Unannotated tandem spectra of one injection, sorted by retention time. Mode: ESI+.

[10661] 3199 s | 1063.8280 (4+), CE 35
1859.717 2
1875.375 8
1887.434 3
1915.162 10
1926.403 3
1932.270 3
1933.652 11
1936.232 2
1937.423 4
1944.882 8
1955.381 15
1959.824 4
1978.242 4
1981.896 9
1982.899 5
1988.178 2
1990.072 3
1995.490 9
1996.543 5
1997.926 100

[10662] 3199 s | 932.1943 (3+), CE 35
742.375 14
765.866 15
822.413 30
850.994 19
855.471 19
893.188 99
898.725 20
1027.235 55
1151.801 25
1177.733 79
1282.807 100
1334.682 16
1926.327 28
1946.246 14
1950.281 34
1960.612 89
1975.958 14
1983.176 64
1986.324 37
1988.153 57
1995.838 16
1998.852 23

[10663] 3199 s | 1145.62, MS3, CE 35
364.647 15
519.154 8
526.458 8
537.449 13
619.682 12
620.483 20
638.539 25
719.932 8
816.458 8
818.657 8
832.401 7
834.596 19
880.656 8
933.735 11
1014.388 18
1032.672 38
1046.534 14
1092.686 14
1101.532 8
1110.839 13
1117.801 22
1127.821 100

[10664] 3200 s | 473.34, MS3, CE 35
194.960 12
216.971 17
245.019 47
278.997 28
307.979 4
342.190 36
358.215 4
360.355 37
376.225 100
376.881 4
404.289 3
455.436 12

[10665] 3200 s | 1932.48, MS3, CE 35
1653.088 10
1802.956 6
1809.546 2
1810.876 9
1830.156 15
1835.043 6
1836.823 10
1844.696 3
1860.195 5
1861.930 3
1867.875 4
1881.360 100
1884.336 4
1893.599 2
1902.373 5
1904.990 2
1914.722 3
1920.238 4
1924.589 10
1925.529 22
1927.158 4
1929.441 7

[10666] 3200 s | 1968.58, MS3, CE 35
1783.701 21
1793.173 15
1873.887 24
1889.583 30
1901.787 6
1906.566 8
1908.040 15
1913.088 9
1920.569 8
1928.351 91
1941.333 18
1942.558 61
1945.495 100
1950.545 8
1951.496 41
1952.646 29
1955.013 10
1956.115 6
1962.009 6
1962.679 7
1963.611 8
1964.701 11

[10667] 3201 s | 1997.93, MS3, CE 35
1853.913 16
1855.305 13
1907.755 11
1909.746 8
1924.064 10
1932.620 9
1939.125 15
1941.542 12
1945.454 21
1947.364 13
1959.610 12
1961.961 49
1968.027 84
1971.229 27
1972.616 83
1974.924 42
1976.111 9
1977.674 56
1981.468 14
1982.802 100
1991.619 15
1993.394 62

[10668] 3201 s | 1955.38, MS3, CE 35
1760.974 14
1785.381 5
1834.869 7
1861.164 11
1868.916 5
1874.762 32
1890.281 9
1891.886 8
1893.167 5
1898.490 8
1900.210 9
1910.214 43
1918.123 61
1927.514 22
1934.582 100
1937.708 10
1938.322 10
1941.844 5
1943.533 17
1944.308 89
1948.555 19
1951.932 7

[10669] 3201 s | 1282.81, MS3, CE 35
460.258 23
833.871 28
897.654 39
910.230 32
993.451 23
995.445 35
1016.222 26
1017.303 32
1020.812 43
1042.325 22
1072.964 22
1112.108 61
1124.523 45
1148.539 51
1156.667 36
1184.842 46
1201.053 50
1226.103 100
1230.827 47
1245.123 73
1255.535 25
1260.654 64

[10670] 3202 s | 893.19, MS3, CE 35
338.900 19
447.262 11
616.019 7
667.439 6
726.222 7
736.928 8
751.930 13
764.816 19
766.252 16
769.154 21
787.800 6
794.409 20
801.497 12
811.400 6
813.586 17
822.288 100
836.504 21
846.323 10
850.968 61
855.479 88
861.520 12
870.431 7

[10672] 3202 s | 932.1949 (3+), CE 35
547.846 9
730.961 10
765.982 9
822.376 23
850.854 17
855.543 14
893.122 86
898.670 12
1027.158 36
1094.784 8
1151.828 15
1177.815 66
1282.766 61
1334.588 14
1643.839 9
1945.151 18
1949.108 30
1952.817 9
1956.356 14
1985.036 35
1990.074 100
1997.139 8

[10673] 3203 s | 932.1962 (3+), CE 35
548.103 7
742.514 11
765.940 9
822.384 25
823.045 7
851.106 21
855.608 15
893.281 100
898.653 13
914.572 7
949.092 11
1027.256 47
1077.441 7
1094.693 14
1151.782 18
1177.855 55
1282.977 81
1334.585 14
1967.313 18
1982.164 7
1988.413 60
1999.653 8

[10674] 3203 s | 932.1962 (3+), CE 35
1094.641 3
1282.722 4
1877.996 3
1881.670 11
1896.254 4
1935.569 3
1939.355 31
1942.755 12
1944.418 10
1945.061 4
1946.733 8
1950.123 7
1960.324 26
1966.066 61
1970.881 10
1978.259 5
1980.087 33
1985.145 4
1986.678 100
1988.220 95
1991.161 7
1992.809 9

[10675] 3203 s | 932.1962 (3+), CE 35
731.002 7
742.464 12
766.142 12
822.603 31
850.878 12
855.679 21
893.429 100
898.680 10
949.103 7
1027.046 29
1027.807 22
1094.689 14
1095.838 7
1151.820 14
1177.624 25
1178.243 44
1282.678 33
1283.400 57
1334.576 12
1933.423 10
1949.409 9
1966.915 17

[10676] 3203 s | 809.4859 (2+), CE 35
473.403 35
572.512 4
743.982 6
1046.766 14
1127.711 4
1145.734 100

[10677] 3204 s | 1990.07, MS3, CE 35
1768.558 3
1864.430 18
1867.781 4
1870.625 9
1872.069 3
1892.451 10
1905.195 20
1925.402 43
1934.391 4
1939.709 4
1944.021 5
1958.427 11
1960.105 4
1966.587 4
1970.066 6
1971.614 20
1976.338 2
1980.675 100
1981.523 7
1982.617 38
1984.474 7
1987.836 16

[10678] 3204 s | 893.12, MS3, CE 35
447.503 9
510.866 7
529.629 7
574.486 17
597.603 15
617.719 8
624.380 8
625.523 12
667.898 11
699.536 7
737.083 11
744.809 15
766.065 11
781.716 27
783.574 11
785.444 37
801.479 8
822.380 100
836.539 8
849.495 37
850.636 14
855.497 88

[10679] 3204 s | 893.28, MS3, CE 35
432.801 10
489.578 9
518.171 14
567.106 24
582.934 15
615.735 17
625.316 22
672.881 11
738.278 23
765.909 100
781.444 17
785.381 27
801.308 14
817.763 40
822.325 41
828.039 15
849.209 44
851.043 58
855.416 49
856.728 10
858.021 13
864.584 58

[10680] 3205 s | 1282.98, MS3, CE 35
562.732 66
914.532 55
946.354 48
948.103 54
1001.451 52
1020.796 49
1034.810 59
1058.782 53
1060.442 37
1072.559 44
1113.410 36
1128.029 44
1169.592 60
1178.331 37
1184.640 78
1185.764 42
1218.253 41
1226.179 100
1230.847 66
1238.317 42
1247.272 44
1260.058 69

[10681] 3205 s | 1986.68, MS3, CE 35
1757.172 8
1824.923 9
1832.109 9
1847.970 8
1851.209 11
1853.293 94
1865.395 15
1893.374 10
1912.968 20
1915.999 9
1921.267 11
1934.070 9
1937.361 30
1946.588 11
1951.774 9
1954.387 17
1957.916 92
1962.719 63
1963.426 100
1978.178 65
1979.748 12
1984.584 72

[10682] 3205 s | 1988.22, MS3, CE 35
1831.654 11
1877.135 18
1889.556 26
1895.779 26
1897.997 9
1901.382 23
1902.510 43
1904.530 12
1905.719 15
1912.393 75
1914.833 8
1916.572 9
1921.419 12
1924.334 9
1929.722 87
1931.250 9
1963.786 31
1967.635 18
1975.638 100
1978.908 13
1979.509 7
1983.696 39

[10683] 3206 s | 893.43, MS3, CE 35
340.395 12
461.477 29
597.425 11
601.996 21
626.715 12
678.485 11
711.825 14
730.536 10
768.747 18
774.089 17
781.602 45
787.484 10
818.023 24
822.914 57
826.138 18
827.096 14
846.532 26
851.106 100
855.377 81
864.707 13
865.565 12
882.572 11

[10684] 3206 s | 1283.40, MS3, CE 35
711.295 36
827.701 27
921.551 57
976.797 25
1025.268 24
1052.906 44
1064.148 25
1073.099 100
1074.422 24
1077.726 32
1128.221 37
1154.523 24
1165.851 32
1184.728 33
1185.348 52
1203.542 63
1209.404 30
1218.632 61
1226.460 28
1227.445 51
1230.785 32
1269.823 33

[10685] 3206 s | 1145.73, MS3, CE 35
686.488 26
897.624 60
933.546 21
1127.397 100

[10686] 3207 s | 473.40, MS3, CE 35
194.918 9
217.129 2
245.034 48
279.218 26
342.310 54
358.033 6
360.385 67
376.357 100
386.430 9
427.314 15
455.417 27

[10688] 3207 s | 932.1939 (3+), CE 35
576.484 8
742.504 12
765.885 9
822.380 23
850.950 18
855.459 19
893.248 100
898.723 11
948.981 8
1027.096 40
1094.836 15
1151.848 14
1177.724 60
1282.693 74
1283.348 8
1334.553 15
1643.861 11
1700.797 9
1906.331 18
1988.870 11
1992.765 9
1999.716 13

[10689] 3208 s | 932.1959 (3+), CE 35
731.143 6
742.480 13
765.835 6
822.459 20
850.962 14
855.581 11
893.282 79
894.610 12
898.607 15
914.457 6
1027.298 35
1094.772 10
1151.796 13
1177.812 39
1282.717 39
1283.422 23
1334.581 11
1970.954 100
1978.019 7
1985.509 11
1990.989 33
1992.604 11

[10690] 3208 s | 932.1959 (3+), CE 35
1808.499 54
1816.723 14
1846.880 11
1912.165 40
1925.720 21
1929.875 40
1936.902 30
1939.046 30
1939.991 14
1941.715 15
1942.640 14
1953.406 9
1961.286 49
1971.987 16
1981.094 8
1983.130 17
1985.831 15
1987.246 17
1989.340 100
1991.501 75
1993.837 56
1995.155 21

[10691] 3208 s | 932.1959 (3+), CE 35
742.405 12
822.577 25
850.941 11
851.656 9
855.705 15
893.378 100
894.738 9
898.716 11
1027.279 49
1094.783 13
1151.744 17
1177.672 34
1178.306 39
1282.674 32
1283.344 58
1334.570 10
1924.942 26
1961.787 11
1969.343 12
1977.945 8
1979.485 30
1988.509 8

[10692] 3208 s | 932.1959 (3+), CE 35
822.982 36
851.245 11
851.988 9
856.014 14
893.797 100
898.678 11
1027.402 18
1028.110 23
1152.850 11
1178.568 45
1283.170 10
1283.851 66
1872.700 37
1887.199 14
1896.523 9
1901.689 9
1961.667 27
1971.992 13
1973.317 11
1974.500 18
1982.344 23
1994.143 11

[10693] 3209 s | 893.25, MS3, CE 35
461.289 32
517.879 43
574.395 13
597.381 28
625.639 15
647.467 18
667.589 18
670.447 16
672.336 36
716.250 40
757.136 13
765.861 26
769.783 49
783.575 21
787.356 30
811.924 48
817.713 76
822.604 100
838.863 61
855.548 71
864.485 32
875.306 17

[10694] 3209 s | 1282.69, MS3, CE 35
528.426 35
670.379 45
799.000 88
864.419 34
914.409 47
921.564 55
1019.165 34
1020.937 34
1052.583 34
1074.725 73
1077.724 49
1096.452 51
1103.142 43
1112.154 46
1113.695 31
1120.369 57
1139.626 48
1184.614 59
1203.745 73
1230.984 88
1264.850 100
1268.947 46

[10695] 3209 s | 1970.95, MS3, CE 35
1793.303 6
1877.379 9
1881.284 20
1897.588 100
1899.155 7
1906.205 11
1913.381 10
1920.926 7
1930.039 19
1931.383 11
1935.480 10
1936.889 20
1937.637 18
1939.670 40
1941.489 38
1945.504 52
1950.501 9
1955.107 97
1955.887 38
1959.018 22
1965.340 24
1967.297 12

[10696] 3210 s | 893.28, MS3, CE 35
432.820 33
489.304 20
518.587 19
557.619 32
625.718 27
688.220 23
757.153 31
765.968 81
768.791 16
782.024 31
785.564 19
822.606 90
838.569 18
843.836 20
846.090 29
851.159 17
855.475 100
856.332 18
864.371 38
876.749 15
878.061 19
883.297 20

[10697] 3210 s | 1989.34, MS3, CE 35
1815.935 29
1826.307 36
1828.741 8
1857.036 8
1890.291 54
1925.330 21
1938.510 100
1941.192 10
1944.026 4
1945.250 30
1952.120 8
1954.764 9
1956.774 7
1961.295 6
1963.873 5
1965.126 5
1975.151 4
1976.822 10
1977.809 33
1979.093 7
1980.020 6
1983.176 4

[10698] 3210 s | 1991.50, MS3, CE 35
1831.541 2
1833.567 6
1849.607 3
1896.086 2
1898.299 2
1928.474 8
1942.741 3
1944.324 3
1945.490 6
1948.708 2
1950.776 3
1952.639 9
1955.361 6
1963.355 4
1964.898 2
1967.230 29
1969.105 5
1971.283 100
1985.207 2
1988.031 12
1989.608 7

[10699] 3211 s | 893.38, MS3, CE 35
421.861 11
432.874 16
616.027 22
624.393 10
625.412 16
668.397 13
672.559 33
751.763 21
765.836 57
766.522 15
768.930 10
781.596 24
785.281 17
787.406 23
813.487 12
822.599 98
850.069 26
850.876 23
855.582 100
856.474 13
864.495 9
867.156 13

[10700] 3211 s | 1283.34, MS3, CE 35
643.391 32
959.970 32
1016.446 93
1034.874 53
1056.761 39
1073.197 34
1126.877 46
1128.284 35
1154.176 35
1161.214 37
1184.833 40
1203.474 41
1209.884 43
1217.018 34
1217.953 50
1226.101 35
1226.888 86
1230.909 57
1231.968 47
1245.045 48
1260.972 100
1269.036 83

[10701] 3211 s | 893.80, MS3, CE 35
418.843 15
496.398 20
534.105 24
625.435 6
626.545 27
654.612 20
670.469 32
672.414 27
680.950 35
717.958 13
728.891 54
756.099 86
784.537 25
785.670 38
787.285 12
801.337 17
801.950 25
823.406 25
851.331 100
856.107 99
856.761 9
858.004 18

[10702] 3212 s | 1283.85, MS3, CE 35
720.594 50
784.785 54
922.798 37
999.081 41
1021.857 57
1039.137 29
1073.179 100
1079.463 48
1112.582 34
1120.041 39
1121.080 53
1137.917 35
1156.956 35
1166.877 39
1178.138 55
1193.488 63
1203.759 58
1218.005 39
1219.683 44
1250.707 28
1252.886 35
1269.741 51

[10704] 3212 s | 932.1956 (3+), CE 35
547.814 8
742.388 17
766.060 12
822.427 27
850.964 17
855.562 15
890.036 10
893.261 100
894.714 27
898.696 14
949.134 8
1027.190 49
1094.702 14
1151.753 19
1177.860 64
1282.945 91
1334.624 12
1902.270 8
1955.610 33
1964.775 13
1977.614 15
1989.602 10

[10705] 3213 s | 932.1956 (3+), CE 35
893.122 12
1672.910 41
1875.015 12
1883.884 25
1889.355 10
1907.171 6
1910.327 6
1923.148 22
1944.393 8
1947.453 8
1954.219 17
1962.445 70
1964.746 33
1982.553 55
1984.472 7
1987.764 24
1991.891 56
1993.175 100
1994.641 17
1995.943 37
1997.829 13
1999.369 8

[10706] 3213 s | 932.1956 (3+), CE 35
548.016 7
731.133 8
742.431 10
766.101 11
822.617 19
850.910 12
855.623 14
893.389 100
894.975 9
898.697 11
1027.401 40
1094.834 10
1151.822 15
1152.799 8
1177.673 25
1178.318 37
1282.747 22
1283.373 49
1334.564 9
1927.708 9
1929.945 15
1961.997 14

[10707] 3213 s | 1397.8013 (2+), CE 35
1077.540 18
1094.707 27
1151.836 73
1177.709 26
1205.560 30
1264.846 34
1282.797 71
1334.562 85
1339.257 77
1460.915 100
1530.689 18
1589.943 44
1643.734 57
1700.932 32
1717.980 34
1881.137 37
1897.003 17
1929.579 15
1938.793 19
1992.523 45
1997.400 17
1998.811 15

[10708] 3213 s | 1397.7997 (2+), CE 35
898.579 23
1094.718 25
1151.752 75
1152.769 39
1205.616 24
1264.907 23
1265.981 24
1283.168 80
1334.571 47
1335.599 46
1339.658 100
1460.962 84
1462.053 64
1590.889 26
1643.765 39
1644.844 50
1701.669 33
1719.071 23
1882.120 42
1989.483 48
1993.031 23
1995.205 28

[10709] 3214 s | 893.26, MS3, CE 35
405.369 22
432.794 54
512.397 15
517.900 32
560.440 28
574.451 24
582.435 27
625.170 17
658.516 33
716.292 23
730.605 21
766.028 23
781.772 19
783.091 18
801.512 18
803.456 10
817.846 41
822.421 58
824.964 44
850.887 19
855.501 100
866.524 26

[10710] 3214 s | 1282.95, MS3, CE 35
572.049 58
670.993 70
783.657 55
864.734 73
921.669 68
1011.543 63
1047.789 64
1052.649 50
1056.760 60
1058.612 49
1085.368 72
1092.206 53
1112.428 73
1121.221 60
1168.655 52
1174.763 78
1177.603 75
1184.774 57
1217.957 59
1230.710 100
1244.877 51
1268.936 92

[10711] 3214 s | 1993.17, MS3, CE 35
1863.704 4
1876.039 3
1884.828 38
1906.260 4
1909.460 14
1945.381 81
1950.528 43
1957.590 16
1958.985 6
1965.827 5
1970.046 2
1972.108 2
1973.815 3
1975.524 100
1977.778 10
1982.798 5
1986.732 3
1989.313 7

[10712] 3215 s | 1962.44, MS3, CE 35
1810.754 4
1852.541 10
1857.017 4
1860.377 18
1869.031 41
1877.399 4
1897.389 6
1903.428 5
1912.413 100
1913.617 10
1915.900 4
1917.936 8
1923.571 7
1928.113 5
1933.826 7
1935.193 47
1938.523 28
1940.238 18
1942.074 8
1943.928 32
1949.173 54
1953.296 12

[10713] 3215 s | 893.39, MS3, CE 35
355.528 24
517.929 7
541.287 7
615.750 14
625.000 9
668.436 36
730.709 9
759.134 8
765.392 10
781.595 22
785.712 9
813.661 8
817.635 20
822.600 58
823.281 8
846.736 8
849.792 7
850.962 45
851.602 8
855.661 100
864.652 19
868.393 15

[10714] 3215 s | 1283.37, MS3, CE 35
641.524 45
711.580 43
908.628 35
982.641 37
1020.783 37
1024.900 64
1040.078 50
1072.607 48
1078.758 36
1112.801 76
1120.680 50
1154.582 46
1156.067 50
1156.714 56
1168.896 90
1176.426 40
1177.786 90
1217.708 62
1218.809 34
1230.938 32
1259.813 100
1265.425 34

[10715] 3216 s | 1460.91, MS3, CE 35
677.520 12
719.852 15
782.693 13
898.734 11
975.748 23
992.657 10
1018.843 12
1038.760 10
1151.840 56
1185.879 29
1202.617 17
1230.970 15
1315.928 43
1327.139 10
1343.794 64
1344.763 11
1361.243 28
1361.958 100
1415.107 9
1419.115 9
1442.995 33
1443.938 53

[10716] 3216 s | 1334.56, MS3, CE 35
460.505 12
515.949 32
556.232 32
835.539 75
890.296 34
929.731 30
936.168 83
946.350 19
975.986 29
996.630 100
1012.388 55
1041.391 56
1075.629 39
1106.305 14
1154.459 31
1203.670 64
1207.128 23
1316.695 83
1317.814 17

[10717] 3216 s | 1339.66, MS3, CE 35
501.033 23
719.598 52
765.941 54
867.008 66
884.025 59
893.561 100
907.566 23
934.375 30
946.511 37
1033.949 38
1035.209 32
1056.709 30
1072.814 32
1090.726 51
1092.815 33
1136.251 57
1217.081 37
1226.441 30
1254.944 23
1265.769 42
1274.219 23
1282.491 36

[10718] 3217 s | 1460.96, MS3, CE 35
506.303 9
719.617 13
731.834 4
776.367 7
808.576 5
881.785 8
908.674 5
933.290 7
965.689 5
975.768 12
1003.382 4
1151.836 12
1230.724 8
1299.117 6
1315.879 42
1326.779 19
1343.852 19
1344.764 6
1361.883 100
1400.906 9
1443.009 8
1443.922 37

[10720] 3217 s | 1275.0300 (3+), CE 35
1821.239 6
1847.917 7
1871.566 7
1891.111 10
1902.290 6
1915.876 9
1926.574 5
1934.274 15
1945.649 5
1947.586 5
1957.722 42
1960.119 11
1964.723 25
1970.656 5
1972.053 43
1981.918 100
1983.863 8
1989.336 9
1990.102 17
1990.835 10
1993.263 10
1994.398 5

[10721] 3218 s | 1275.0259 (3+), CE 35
1743.090 11
1781.419 16
1807.100 8
1886.149 16
1889.503 19
1892.179 39
1929.350 13
1941.277 29
1952.942 17
1953.613 17
1954.683 8
1955.484 9
1961.472 15
1967.048 11
1969.501 23
1975.697 100
1980.505 27
1982.119 55
1984.381 19
1987.507 51
1990.834 18
1996.143 9

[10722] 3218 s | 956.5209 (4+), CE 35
1801.743 5
1855.798 16
1872.832 25
1898.626 6
1903.699 10
1923.047 9
1932.479 15
1952.690 7
1969.796 23
1971.227 9
1973.579 9
1975.368 10
1978.045 8
1979.327 10
1985.135 26
1987.083 33
1987.962 100
1989.341 24
1990.304 31
1996.121 28
1997.706 7
1999.735 7

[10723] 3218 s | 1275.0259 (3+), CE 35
1045.237 18
1057.548 52
1225.625 15
1384.073 88
1665.903 14
1734.727 19
1735.821 24
1741.031 14
1830.522 15
1864.887 38
1885.266 31
1937.190 27
1938.017 100
1948.278 60
1953.264 17
1969.085 34
1987.385 46
1988.883 18
1989.909 31
1994.160 21
1996.588 82
1999.359 17

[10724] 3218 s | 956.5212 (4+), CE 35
867.938 61
919.151 45
922.807 42
1032.617 33
1057.599 24
1383.720 17
1880.891 12
1895.787 27
1917.864 64
1919.992 50
1924.605 27
1935.901 15
1949.601 28
1968.132 100
1971.469 15
1973.486 14
1976.901 25
1982.817 18
1990.908 37
1991.843 19
1992.975 14
1996.815 16

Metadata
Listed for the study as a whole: food metagenome, blank sample
Acquired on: LTQ-FT (Thermo Fisher Scientific)
This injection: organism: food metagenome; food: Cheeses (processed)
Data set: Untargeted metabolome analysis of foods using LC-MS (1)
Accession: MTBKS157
